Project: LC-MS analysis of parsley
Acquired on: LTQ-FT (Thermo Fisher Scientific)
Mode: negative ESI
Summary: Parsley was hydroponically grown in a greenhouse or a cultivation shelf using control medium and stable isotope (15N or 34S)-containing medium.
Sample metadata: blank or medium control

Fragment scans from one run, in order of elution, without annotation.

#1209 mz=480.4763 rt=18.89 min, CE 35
strong (>30%): 284.927 344.212 434.697 443.107 462.662 471.214
medium (5-30%): 334.990 413.183 418.287 450.166 457.158

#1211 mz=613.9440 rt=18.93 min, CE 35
strong (>30%): 396.192 565.720 569.405 591.905 594.764 596.287 604.667 606.124
medium (5-30%): 457.068

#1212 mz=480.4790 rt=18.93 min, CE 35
strong (>30%): 395.893 414.287 433.809 435.760 444.000 451.071 456.780 461.830 462.933 471.663 472.311
medium (5-30%): 415.957 437.260

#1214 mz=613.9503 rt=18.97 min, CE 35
strong (>30%): 321.887 545.227 560.007 595.852

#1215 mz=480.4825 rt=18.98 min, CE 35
strong (>30%): 404.793 433.956 434.940 435.824 452.009 461.655
medium (5-30%): 457.374 462.680 471.213

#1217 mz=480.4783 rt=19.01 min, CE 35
strong (>30%): 361.973 458.056 462.991 463.771
medium (5-30%): 410.916 413.278 461.682

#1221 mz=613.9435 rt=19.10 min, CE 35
strong (>30%): 567.462 586.376 590.000 595.975 607.704
medium (5-30%): 358.220 477.825 570.228

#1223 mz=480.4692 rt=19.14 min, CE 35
strong (>30%): 202.898 418.685 433.971 435.233 435.839 436.784 449.249 453.905 461.726
medium (5-30%): 330.055 330.899 385.047 390.863 397.087 420.099 432.989 463.064

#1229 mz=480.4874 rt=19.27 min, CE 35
strong (>30%): 436.029 436.966 462.228 462.871 471.340

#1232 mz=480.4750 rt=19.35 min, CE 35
strong (>30%): 433.739 434.720 461.822
medium (5-30%): 391.917 436.682 459.957 473.225

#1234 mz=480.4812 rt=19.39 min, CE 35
strong (>30%): 434.014 449.011 461.689 470.831
medium (5-30%): 405.935

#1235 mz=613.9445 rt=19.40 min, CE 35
strong (>30%): 567.610 568.310 582.980 595.418

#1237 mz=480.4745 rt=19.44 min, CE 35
strong (>30%): 337.109 389.968 449.340 456.919 462.779 471.789
medium (5-30%): 230.967 391.279 392.731 434.071 436.142 460.468 461.947

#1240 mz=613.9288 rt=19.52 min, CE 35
strong (>30%): 561.475 596.608 600.042
medium (5-30%): 595.489

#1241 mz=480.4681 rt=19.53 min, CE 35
strong (>30%): 389.754 420.763 462.941 471.451
medium (5-30%): 457.383

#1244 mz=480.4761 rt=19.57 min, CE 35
strong (>30%): 406.895 435.209 437.079 461.786 462.883 470.872 472.319
medium (5-30%): 418.926 444.060

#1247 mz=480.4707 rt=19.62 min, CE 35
strong (>30%): 436.201 461.844 471.913
medium (5-30%): 322.870 391.996 419.357 433.382 449.460 463.054 471.048

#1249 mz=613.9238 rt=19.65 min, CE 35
strong (>30%): 590.802
medium (5-30%): 523.865 595.618

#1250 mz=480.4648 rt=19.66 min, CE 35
strong (>30%): 455.940 462.770
medium (5-30%): 393.181 405.707 407.069 411.803 426.777 434.019 436.899 460.422 466.129

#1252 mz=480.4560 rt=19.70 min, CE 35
strong (>30%): 374.884 433.784 434.684 435.887 457.911 462.901
medium (5-30%): 389.891 440.430 441.117

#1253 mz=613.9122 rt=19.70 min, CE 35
strong (>30%): 567.759
medium (5-30%): 309.148 452.078 591.444

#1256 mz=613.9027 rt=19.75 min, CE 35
strong (>30%): 523.336 577.718

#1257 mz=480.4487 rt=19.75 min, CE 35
strong (>30%): 419.067 434.172 435.083 461.744
medium (5-30%): 303.149 335.807 347.126 392.306 443.869 462.735 471.381

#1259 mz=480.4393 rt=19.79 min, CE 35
strong (>30%): 378.392 433.787 457.018 461.973 462.969
medium (5-30%): 374.037 411.819 413.144 426.450 435.976 451.376

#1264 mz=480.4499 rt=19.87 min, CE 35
strong (>30%): 433.888 461.901
medium (5-30%): 361.976 371.806 378.888 416.812 418.721 420.771 471.689

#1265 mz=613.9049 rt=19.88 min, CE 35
strong (>30%): 578.395 596.774
medium (5-30%): 449.077 539.759 545.551 569.751 570.829 604.273

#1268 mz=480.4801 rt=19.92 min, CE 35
strong (>30%): 433.763 461.889 462.794
medium (5-30%): 389.667 454.895 457.392 472.872

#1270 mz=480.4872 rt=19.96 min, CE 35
strong (>30%): 390.768 412.270 449.375 456.892 461.856 473.224
medium (5-30%): 362.842 433.741

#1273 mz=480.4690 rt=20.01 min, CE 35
strong (>30%): 434.900 436.894 461.936 462.923
medium (5-30%): 176.976 217.903 231.794 361.204 444.900 471.725

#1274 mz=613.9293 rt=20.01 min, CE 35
strong (>30%): 522.328 567.517 568.214 596.024
medium (5-30%): 512.899 563.599

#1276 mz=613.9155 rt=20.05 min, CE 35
strong (>30%): 525.640 551.771 556.760 590.353 596.085 605.238
medium (5-30%): 522.110 594.908

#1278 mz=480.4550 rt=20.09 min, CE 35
strong (>30%): 412.880 444.100 461.819 471.151
medium (5-30%): 408.004 434.198 434.924 436.066 471.919

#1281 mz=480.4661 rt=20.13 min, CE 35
strong (>30%): 387.858 394.876 422.121 433.158 435.865 444.930 448.504 470.734
medium (5-30%): 434.980 456.684 457.806

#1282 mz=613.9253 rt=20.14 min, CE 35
strong (>30%): 568.704 596.793 604.294 605.263
medium (5-30%): 569.973 594.920

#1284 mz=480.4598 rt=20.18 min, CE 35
strong (>30%): 433.780 436.662 444.034 461.672 476.163
medium (5-30%): 222.949 373.272 384.873 389.887 419.722 452.802 462.826

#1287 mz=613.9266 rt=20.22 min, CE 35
strong (>30%): 567.504 595.467 604.256
medium (5-30%): 525.556 546.060

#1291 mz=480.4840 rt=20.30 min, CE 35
strong (>30%): 335.229 347.888 379.246 408.093 412.949 414.848 433.752 435.913 457.516 461.750 462.869 464.537
medium (5-30%): 391.351 434.796

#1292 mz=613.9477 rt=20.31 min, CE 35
strong (>30%): 467.471 517.481 546.842 569.818 582.256 591.294 595.837
medium (5-30%): 605.661

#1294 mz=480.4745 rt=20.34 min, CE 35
strong (>30%): 434.029 435.203 453.201 460.802
medium (5-30%): 366.982 374.931 390.123 459.338

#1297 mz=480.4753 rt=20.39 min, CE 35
strong (>30%): 306.115 320.804 338.064 347.277 359.224 391.812 433.902 435.268 462.272 464.769 470.907
medium (5-30%): 369.043 396.130 451.686
